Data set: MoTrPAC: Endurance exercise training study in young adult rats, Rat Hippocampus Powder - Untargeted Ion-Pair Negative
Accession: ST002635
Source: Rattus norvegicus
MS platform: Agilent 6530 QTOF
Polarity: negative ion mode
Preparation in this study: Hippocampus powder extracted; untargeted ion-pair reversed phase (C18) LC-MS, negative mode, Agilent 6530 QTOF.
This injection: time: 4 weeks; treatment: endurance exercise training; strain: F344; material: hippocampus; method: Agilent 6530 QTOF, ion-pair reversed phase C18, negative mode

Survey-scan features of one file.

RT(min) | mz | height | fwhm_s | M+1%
9.95 | 594.061 | 1.0e3 | 8 | -
9.97 | 1109.988 | 4.6e3 | 5 | -
9.97 | 818.011 | 2.0e3 | 8 | -
9.97 | 1142.012 | 2.0e3 | 6 | 45
9.97 | 730.978 | 1.9e3 | 6 | -
9.97 | 670.962 | 1.5e3 | 8 | -
9.97 | 831.964 | 1.5e3 | 9 | -
9.97 | 690.985 | 1.3e3 | 6 | -
9.97 | 891.007 | 1.2e3 | 7 | 60
9.97 | 986.103 | 1.0e3 | 5 | -
9.97 | 1054.979 | 1.0e3 | 7 | -
9.98 | 897.015 | 4.4e3 | 7 | 31
9.98 | 1175.037 | 3.4e3 | 6 | 33
9.98 | 682.957 | 2.4e3 | 5 | -
9.98 | 1197.020 | 2.2e3 | 6 | 44
9.98 | 1131.970 | 2.1e3 | 3 | -
9.98 | 1120.031 | 2.0e3 | 7 | 69
9.98 | 893.898 | 1.5e3 | 5 | -
9.98 | 918.997 | 1.4e3 | 8 | -
9.98 | 1069.995 | 9.8e2 | 5 | -
10.00 | 662.011 | 3.8e3 | 8 | 19
10.00 | 769.991 | 3.4e3 | 7 | -
10.00 | 530.008 | 1.8e3 | 13 | -
10.00 | 1111.010 | 1.8e3 | 4 | -
10.00 | 513.006 | 1.3e3 | 5 | -
10.00 | 791.974 | 1.2e3 | 7 | -
10.02 | 405.029 | 3.2e3 | 7 | -
10.02 | 518.086 | 1.6e3 | 8 | -
10.02 | 802.016 | 1.5e3 | 7 | -
10.02 | 552.997 | 1.5e3 | 7 | -
10.02 | 320.979 | 1.3e3 | 6 | -
10.03 | 485.102 | 1.6e3 | 15 | -
10.03 | 683.996 | 1.4e3 | 8 | -
10.03 | 673.969 | 1.1e3 | 10 | -
10.07 | 662.159 | 2.6e3 | 6 | 25
10.07 | 674.084 | 1.6e3 | 10 | 44
10.07 | 605.107 | 1.2e3 | 6 | -
10.08 | 720.144 | 1.6e3 | 12 | 28
10.08 | 604.105 | 1.6e3 | 7 | -
10.10 | 611.145 | 2.5e3 | 28 | -
10.10 | 617.960 | 1.0e3 | 9 | -
10.10 | 803.840 | 9.6e2 | 9 | -
10.15 | 346.056 | 1.0e3 | 22 | -
10.17 | 888.349 | 9.7e2 | 5 | -
10.18 | 1062.943 | 2.0e3 | 6 | -
10.18 | 1127.998 | 1.4e3 | 8 | -
10.18 | 360.087 | 1.4e3 | 6 | -
10.18 | 360.972 | 1.1e3 | 8 | -
10.20 | 404.133 | 3.8e3 | 7 | -
10.20 | 1040.962 | 2.3e3 | 5 | -
10.20 | 744.128 | 1.8e3 | 6 | 34
10.20 | 1018.980 | 1.4e3 | 4 | -
10.20 | 426.112 | 1.4e3 | 6 | -
10.20 | 766.109 | 1.4e3 | 7 | -
10.20 | 744.932 | 1.4e3 | 7 | -
10.20 | 867.966 | 1.2e3 | 11 | -
10.22 | 722.950 | 3.1e3 | 6 | -
10.22 | 338.990 | 2.0e3 | 10 | -
10.22 | 1084.927 | 1.3e3 | 5 | -
10.22 | 527.970 | 1.2e3 | 19 | -
10.22 | 689.022 | 1.2e3 | 7 | -
10.22 | 390.116 | 1.0e3 | 7 | -
10.22 | 889.947 | 1.0e3 | 10 | -
10.23 | 845.985 | 1.2e3 | 8 | -
10.25 | 217.066 | 2.7e3 | 5 | -
10.25 | 302.043 | 2.1e3 | 6 | -
10.25 | 762.169 | 1.7e3 | 7 | 49
10.25 | 124.985 | 1.0e3 | 12 | -
10.27 | 784.064 | 1.5e3 | 5 | -
10.27 | 762.084 | 1.4e3 | 6 | -
10.27 | 381.072 | 1.2e3 | 7 | -
10.27 | 435.137 | 1.2e3 | 6 | -
10.27 | 784.152 | 1.0e3 | 7 | -
10.27 | 299.070 | 9.7e2 | 5 | -
10.28 | 466.050 | 1.8e3 | 5 | -
10.28 | 726.173 | 1.5e3 | 8 | -
10.28 | 806.047 | 1.1e3 | 4 | -
10.30 | 444.070 | 2.4e3 | 5 | -
10.30 | 130.945 | 1.0e3 | 13 | -
10.33 | 909.378 | 2.9e3 | 6 | 42
10.33 | 734.160 | 1.4e3 | 7 | -
10.33 | 872.129 | 1.3e3 | 6 | -
10.37 | 410.043 | 4.5e3 | 6 | -
10.37 | 1043.157 | 2.8e3 | 7 | -
10.37 | 717.085 | 1.9e3 | 10 | -
10.37 | 495.021 | 1.8e3 | 7 | -
10.37 | 572.218 | 1.7e3 | 5 | -
10.37 | 711.109 | 1.7e3 | 5 | 45
10.37 | 854.044 | 1.6e3 | 7 | -
10.37 | 407.068 | 1.5e3 | 8 | -
10.37 | 870.039 | 1.3e3 | 11 | -
10.37 | 774.076 | 1.3e3 | 6 | -
10.37 | 511.054 | 1.2e3 | 5 | -
10.37 | 748.158 | 1.2e3 | 6 | -
10.38 | 752.094 | 4.1e3 | 6 | 28
10.38 | 665.063 | 2.9e3 | 6 | 28
10.38 | 963.194 | 2.7e3 | 5 | 56
10.38 | 643.079 | 2.1e3 | 7 | -
10.38 | 637.124 | 2.0e3 | 5 | -
10.38 | 1097.170 | 1.9e3 | 6 | 59
10.38 | 771.096 | 1.8e3 | 6 | -
10.38 | 1196.107 | 1.7e3 | 8 | 41
10.38 | 1100.149 | 1.7e3 | 7 | 47
10.38 | 683.167 | 1.5e3 | 8 | -
10.38 | 338.989 | 1.4e3 | 7 | -
10.38 | 1013.120 | 1.3e3 | 4 | -
10.38 | 432.026 | 1.1e3 | 10 | -
10.38 | 429.052 | 9.9e2 | 8 | -
10.40 | 593.158 | 4.6e3 | 6 | -
10.40 | 941.213 | 4.4e3 | 4 | 36
10.40 | 1078.167 | 3.9e3 | 7 | 38
10.40 | 289.068 | 3.8e3 | 8 | -
10.40 | 667.106 | 3.7e3 | 7 | 28
10.40 | 848.056 | 3.5e3 | 8 | 33
10.40 | 1056.185 | 3.1e3 | 6 | 39
10.40 | 1015.160 | 2.7e3 | 6 | 40
10.40 | 1075.186 | 2.7e3 | 5 | 51
10.40 | 991.135 | 2.7e3 | 6 | -
10.40 | 1188.443 | 1.8e3 | 6 | 61
10.40 | 998.200 | 1.7e3 | 5 | -
10.40 | 182.046 | 1.5e3 | 6 | -
10.40 | 423.038 | 1.4e3 | 7 | -
10.40 | 1124.412 | 1.3e3 | 7 | -
10.40 | 1166.456 | 1.3e3 | 5 | 80
10.40 | 729.076 | 1.2e3 | 7 | -
10.40 | 809.037 | 1.0e3 | 8 | -
10.41 | 949.213 | 4.2e3 | 5 | 37
10.41 | 146.046 | 3.9e3 | 5 | -
10.41 | 1158.133 | 3.7e3 | 5 | 38
10.41 | 730.113 | 3.1e3 | 7 | 26
10.41 | 749.115 | 2.9e3 | 7 | 40
10.41 | 128.036 | 2.7e3 | 6 | -
10.41 | 933.245 | 2.5e3 | 6 | 50
10.41 | 96.010 | 2.5e3 | 6 | -
10.41 | 727.131 | 2.3e3 | 8 | -
10.41 | 1174.128 | 2.3e3 | 7 | 56
10.41 | 1180.116 | 2.1e3 | 6 | 37
10.41 | 689.091 | 1.8e3 | 6 | -
10.41 | 976.219 | 1.8e3 | 6 | -
10.41 | 95.348 | 1.7e3 | 6 | -
10.41 | 401.058 | 1.7e3 | 6 | -
10.41 | 1037.146 | 1.6e3 | 8 | 52
10.41 | 95.254 | 1.4e3 | 5 | -
10.41 | 798.342 | 1.4e3 | 4 | -
10.41 | 95.445 | 1.3e3 | 5 | -
10.41 | 68.495 | 1.3e3 | 6 | -
10.41 | 226.036 | 1.2e3 | 5 | -
10.41 | 69.993 | 1.2e3 | 8 | -
10.41 | 1072.177 | 1.1e3 | 6 | -
10.41 | 125.904 | 1.0e3 | 4 | -
10.43 | 832.061 | 4.5e3 | 7 | 33
10.43 | 68.162 | 3.8e3 | 7 | -
10.43 | 68.246 | 3.2e3 | 7 | -
10.43 | 650.146 | 3.0e3 | 9 | -
10.43 | 68.328 | 2.9e3 | 8 | -
10.43 | 68.079 | 2.5e3 | 6 | -
10.43 | 68.411 | 2.3e3 | 7 | -
10.43 | 97.354 | 1.2e3 | 5 | -
10.43 | 823.153 | 1.1e3 | 6 | -
10.43 | 69.911 | 1.1e3 | 8 | -
10.45 | 1013.177 | 2.1e3 | 8 | 51
10.45 | 840.386 | 1.2e3 | 5 | -
10.45 | 70.078 | 1.2e3 | 8 | -
10.45 | 70.163 | 1.1e3 | 7 | -
10.45 | 862.369 | 1.1e3 | 7 | 73
10.46 | 1035.161 | 1.5e3 | 5 | 33
10.48 | 1136.192 | 3.7e3 | 4 | 54
10.48 | 1158.170 | 2.4e3 | 4 | -
10.48 | 743.025 | 1.2e3 | 13 | -
10.50 | 832.101 | 3.5e3 | 6 | 47
10.50 | 854.082 | 2.4e3 | 6 | 38
10.50 | 671.207 | 1.9e3 | 6 | 30
10.50 | 237.008 | 1.4e3 | 6 | -
10.50 | 889.097 | 1.0e3 | 5 | -
10.51 | 191.020 | 2.0e3 | 7 | -
10.51 | 694.191 | 1.2e3 | 6 | -
10.53 | 695.283 | 3.3e3 | 6 | -
10.53 | 709.089 | 2.5e3 | 7 | 33
10.53 | 1007.049 | 1.3e3 | 6 | -
10.53 | 985.061 | 1.3e3 | 11 | -
10.53 | 130.945 | 1.3e3 | 12 | -
10.53 | 653.233 | 1.3e3 | 6 | -
10.55 | 569.027 | 4.2e3 | 7 | -
10.55 | 61.989 | 3.9e3 | 10 | -
10.55 | 830.191 | 3.8e3 | 5 | 48
10.55 | 795.262 | 3.4e3 | 6 | 48
10.55 | 1013.062 | 2.5e3 | 4 | -
10.55 | 874.154 | 2.5e3 | 7 | -
10.55 | 937.151 | 2.3e3 | 5 | 45
10.55 | 798.237 | 2.3e3 | 5 | -
10.55 | 506.027 | 2.2e3 | 10 | -
10.55 | 1081.384 | 1.8e3 | 4 | -
10.55 | 515.090 | 1.7e3 | 7 | -
10.55 | 985.051 | 1.2e3 | 9 | -
10.55 | 675.985 | 1.1e3 | 5 | -
10.55 | 513.118 | 9.8e2 | 6 | -
10.56 | 509.141 | 3.7e3 | 6 | -
10.56 | 654.004 | 2.6e3 | 8 | 28
10.56 | 594.118 | 1.4e3 | 5 | -
10.56 | 588.034 | 1.2e3 | 7 | -
10.56 | 896.129 | 1.0e3 | 6 | -
10.56 | 591.144 | 1.0e3 | 8 | -
10.58 | 512.116 | 1.5e3 | 9 | -
10.58 | 738.984 | 1.3e3 | 8 | -
10.58 | 760.964 | 1.1e3 | 7 | -
10.58 | 883.214 | 1.0e3 | 5 | -
10.60 | 410.144 | 1.5e3 | 6 | -
10.60 | 685.045 | 9.7e2 | 6 | -
10.61 | 1152.002 | 1.1e3 | 5 | -
10.61 | 429.152 | 1.1e3 | 6 | -
10.61 | 347.149 | 9.9e2 | 7 | -
10.63 | 622.991 | 4.4e3 | 6 | 16
10.63 | 707.969 | 2.3e3 | 6 | -
10.63 | 877.924 | 1.8e3 | 5 | -
10.63 | 685.986 | 1.8e3 | 5 | -
10.63 | 790.130 | 1.1e3 | 9 | -
10.63 | 708.016 | 1.1e3 | 6 | -
10.65 | 793.099 | 2.2e3 | 7 | -
10.65 | 665.156 | 2.2e3 | 9 | 49
10.65 | 645.011 | 1.5e3 | 7 | -
10.65 | 543.966 | 9.9e2 | 16 | -
10.65 | 878.076 | 9.7e2 | 6 | -
10.66 | 521.984 | 4.6e3 | 14 | 27
10.66 | 708.123 | 4.3e3 | 6 | 35
10.66 | 771.115 | 1.4e3 | 6 | -
10.66 | 847.138 | 1.4e3 | 7 | -
10.68 | 533.174 | 1.8e3 | 7 | 24
10.71 | 1013.192 | 3.9e3 | 7 | 49
10.71 | 891.108 | 3.4e3 | 6 | 31
10.71 | 828.113 | 2.3e3 | 6 | 45
10.71 | 1035.173 | 2.3e3 | 7 | -
10.71 | 869.126 | 1.8e3 | 7 | 53
10.71 | 976.086 | 1.5e3 | 4 | -
10.73 | 1057.156 | 1.6e3 | 6 | 39
10.73 | 771.070 | 1.1e3 | 10 | 68
10.75 | 482.962 | 1.5e3 | 8 | -
10.75 | 504.943 | 1.4e3 | 5 | -
10.78 | 621.037 | 3.5e3 | 8 | 24
10.78 | 1096.581 | 1.0e3 | 7 | 72
10.80 | 1127.199 | 1.6e3 | 4 | 46
10.81 | 638.030 | 4.2e3 | 7 | 30
10.81 | 707.078 | 3.9e3 | 6 | -
10.81 | 302.053 | 3.8e3 | 7 | -
10.81 | 1006.165 | 3.6e3 | 4 | 37
10.81 | 1028.146 | 3.2e3 | 5 | 44
10.81 | 342.044 | 2.1e3 | 8 | -
10.81 | 1072.110 | 1.6e3 | 4 | -
10.81 | 1050.128 | 1.6e3 | 6 | 60
10.81 | 432.126 | 1.5e3 | 10 | -
10.81 | 729.060 | 1.5e3 | 5 | -
10.81 | 191.021 | 1.2e3 | 8 | -
10.83 | 1192.090 | 4.3e3 | 5 | -
10.83 | 755.075 | 2.9e3 | 6 | 31
10.83 | 240.051 | 1.8e3 | 5 | -
10.83 | 1170.107 | 1.6e3 | 6 | -
10.85 | 827.058 | 1.9e3 | 5 | -
10.85 | 1087.136 | 1.4e3 | 5 | 55
10.85 | 865.026 | 1.4e3 | 6 | -
10.85 | 914.986 | 1.3e3 | 10 | -
10.85 | 427.024 | 1.1e3 | 8 | -
10.86 | 893.004 | 3.8e3 | 8 | 31
10.86 | 887.000 | 1.0e3 | 8 | -
10.88 | 612.948 | 3.3e3 | 11 | 20
10.88 | 549.953 | 2.0e3 | 9 | 21
10.88 | 728.152 | 1.9e3 | 7 | 29
10.88 | 1065.897 | 1.7e3 | 6 | -
10.88 | 603.957 | 1.6e3 | 9 | -
10.88 | 558.900 | 1.6e3 | 8 | -
10.88 | 1050.938 | 1.5e3 | 7 | 71
10.88 | 621.927 | 1.4e3 | 11 | -
10.88 | 1028.979 | 1.2e3 | 5 | -
10.88 | 606.931 | 1.1e3 | 8 | -
10.88 | 625.941 | 9.6e2 | 9 | -
10.90 | 766.067 | 3.1e3 | 8 | 34
10.90 | 776.110 | 1.7e3 | 7 | 37
10.90 | 561.909 | 1.5e3 | 10 | -
10.90 | 587.978 | 1.4e3 | 12 | -
10.90 | 1072.924 | 1.3e3 | 6 | -
10.90 | 1068.903 | 1.2e3 | 7 | -
10.91 | 1078.930 | 3.5e3 | 7 | 26
10.91 | 739.202 | 1.5e3 | 14 | 43
10.91 | 1100.915 | 1.5e3 | 6 | 41
10.91 | 631.954 | 1.2e3 | 9 | -
10.93 | 634.930 | 2.1e3 | 11 | -
10.93 | 1122.892 | 1.4e3 | 6 | -
10.93 | 824.180 | 1.1e3 | 14 | -
10.95 | 719.907 | 1.5e3 | 10 | -
10.96 | 768.185 | 1.6e3 | 5 | 40
10.96 | 674.029 | 1.3e3 | 8 | -
11.01 | 662.217 | 1.2e3 | 8 | -
11.05 | 663.050 | 1.2e3 | 7 | -
11.18 | 131.945 | 1.4e3 | 22 | -
11.20 | 194.989 | 2.7e3 | 7 | -
11.20 | 130.993 | 1.8e3 | 6 | -
11.20 | 115.921 | 1.7e3 | 35 | -
11.20 | 395.149 | 1.1e3 | 46 | -
11.21 | 178.978 | 2.9e3 | 10 | -
11.21 | 443.183 | 1.9e3 | 8 | -
11.21 | 459.193 | 1.3e3 | 8 | -
11.21 | 379.297 | 1.1e3 | 5 | -
11.23 | 84.991 | 2.5e3 | 9 | -
11.25 | 1146.068 | 3.0e3 | 8 | 42
11.25 | 241.010 | 1.3e3 | 11 | -
11.26 | 132.924 | 3.1e3 | 9 | -
11.26 | 112.986 | 2.3e3 | 11 | -
11.26 | 535.084 | 1.7e3 | 7 | 53
11.26 | 377.190 | 1.6e3 | 9 | -
11.26 | 1109.121 | 1.2e3 | 6 | -
11.26 | 1168.053 | 1.1e3 | 7 | -
11.26 | 1131.102 | 1.0e3 | 6 | 53
11.28 | 100.934 | 2.1e3 | 11 | -
11.30 | 838.127 | 2.2e3 | 7 | -
11.30 | 1082.166 | 1.6e3 | 6 | 61
11.30 | 1082.666 | 9.9e2 | 6 | 97
11.31 | 327.196 | 3.0e3 | 16 | -
11.31 | 940.620 | 1.1e3 | 6 | 94
11.33 | 116.928 | 1.1e3 | 12 | -
11.35 | 892.070 | 1.3e3 | 8 | -
11.35 | 722.340 | 1.3e3 | 7 | -
11.35 | 930.023 | 1.1e3 | 9 | -
11.36 | 999.317 | 2.2e3 | 8 | 49
11.36 | 886.059 | 1.4e3 | 6 | -
11.38 | 226.994 | 2.1e3 | 12 | -
11.38 | 908.043 | 1.3e3 | 8 | -
11.38 | 889.029 | 1.3e3 | 7 | 31
11.38 | 1193.624 | 1.1e3 | 4 | -
11.38 | 1191.251 | 1.0e3 | 6 | 49
11.38 | 1084.293 | 9.8e2 | 7 | -
11.40 | 982.021 | 2.7e3 | 9 | -
11.40 | 1106.276 | 1.0e3 | 10 | 40
11.46 | 937.057 | 1.4e3 | 7 | 39
11.46 | 1022.037 | 1.4e3 | 8 | -
11.46 | 915.076 | 1.2e3 | 7 | 53
11.46 | 1107.011 | 9.8e2 | 8 | -
11.48 | 852.086 | 2.3e3 | 6 | -
11.50 | 369.239 | 1.1e3 | 9 | -
11.51 | 913.913 | 1.0e3 | 7 | 83
11.53 | 372.214 | 2.7e3 | 8 | 28
11.53 | 339.303 | 1.3e3 | 9 | -
11.55 | 399.324 | 2.4e3 | 7 | 29
11.55 | 402.298 | 2.3e3 | 7 | 40
11.55 | 910.150 | 1.3e3 | 8 | -
11.56 | 327.199 | 2.0e3 | 10 | -
11.56 | 231.944 | 1.8e3 | 5 | -
11.56 | 119.035 | 1.0e3 | 7 | -
11.58 | 366.266 | 3.0e3 | 10 | 32
11.58 | 612.249 | 1.7e3 | 6 | 42
11.63 | 161.914 | 1.3e3 | 4 | -
11.65 | 477.185 | 1.9e3 | 8 | -
11.66 | 212.980 | 4.7e3 | 7 | -
11.70 | 168.990 | 2.0e3 | 8 | -
11.73 | 825.295 | 1.1e3 | 7 | -
11.73 | 259.002 | 1.0e3 | 19 | -
11.75 | 486.876 | 1.5e3 | 26 | -
11.78 | 357.312 | 1.6e3 | 11 | -
11.90 | 339.302 | 3.7e3 | 8 | 28
11.90 | 131.946 | 1.3e3 | 5 | -
11.91 | 244.986 | 2.6e3 | 11 | -
11.91 | 307.983 | 1.0e3 | 5 | -
11.93 | 808.597 | 1.1e3 | 25 | 78
11.95 | 343.260 | 1.3e3 | 8 | -
11.95 | 1166.698 | 1.3e3 | 35 | -
11.95 | 180.990 | 1.3e3 | 9 | -
12.01 | 741.808 | 2.0e3 | 36 | -
12.03 | 996.740 | 1.9e3 | 23 | -
12.03 | 826.787 | 1.8e3 | 34 | -
12.04 | 316.921 | 1.5e3 | 55 | -
12.09 | 432.271 | 2.8e3 | 10 | -
12.11 | 911.764 | 1.9e3 | 33 | -
12.13 | 1141.342 | 3.4e3 | 7 | 61
12.13 | 656.830 | 2.1e3 | 12 | -
12.13 | 1163.324 | 1.9e3 | 7 | -
12.13 | 1081.720 | 1.8e3 | 17 | -
12.13 | 357.313 | 1.6e3 | 6 | -
12.13 | 836.151 | 1.4e3 | 7 | 51
12.14 | 401.899 | 1.6e3 | 8 | -
12.14 | 571.854 | 1.6e3 | 29 | -
12.14 | 1185.309 | 1.0e3 | 4 | 57
12.19 | 115.921 | 2.1e3 | 4 | -
12.19 | 472.002 | 1.7e3 | 9 | -
12.19 | 389.999 | 1.3e3 | 8 | -
12.19 | 141.017 | 9.7e2 | 5 | -
12.21 | 554.008 | 1.7e3 | 5 | -
12.21 | 387.026 | 1.6e3 | 10 | -
12.21 | 276.992 | 1.1e3 | 14 | -
12.21 | 556.979 | 1.0e3 | 11 | -
12.23 | 59.015 | 2.9e3 | 10 | -
12.23 | 589.979 | 2.0e3 | 13 | -
12.23 | 507.975 | 1.5e3 | 8 | -
12.23 | 669.006 | 1.4e3 | 11 | -
12.24 | 627.019 | 2.1e3 | 12 | -
12.24 | 587.005 | 2.0e3 | 18 | -
12.24 | 389.241 | 1.7e3 | 6 | -
12.24 | 422.998 | 1.2e3 | 19 | -
12.26 | 463.013 | 2.9e3 | 13 | 27
12.26 | 381.010 | 2.3e3 | 7 | -
12.26 | 465.988 | 2.2e3 | 10 | -
12.26 | 299.005 | 1.3e3 | 8 | -
12.26 | 711.996 | 1.1e3 | 9 | -
12.26 | 550.965 | 1.0e3 | 11 | -
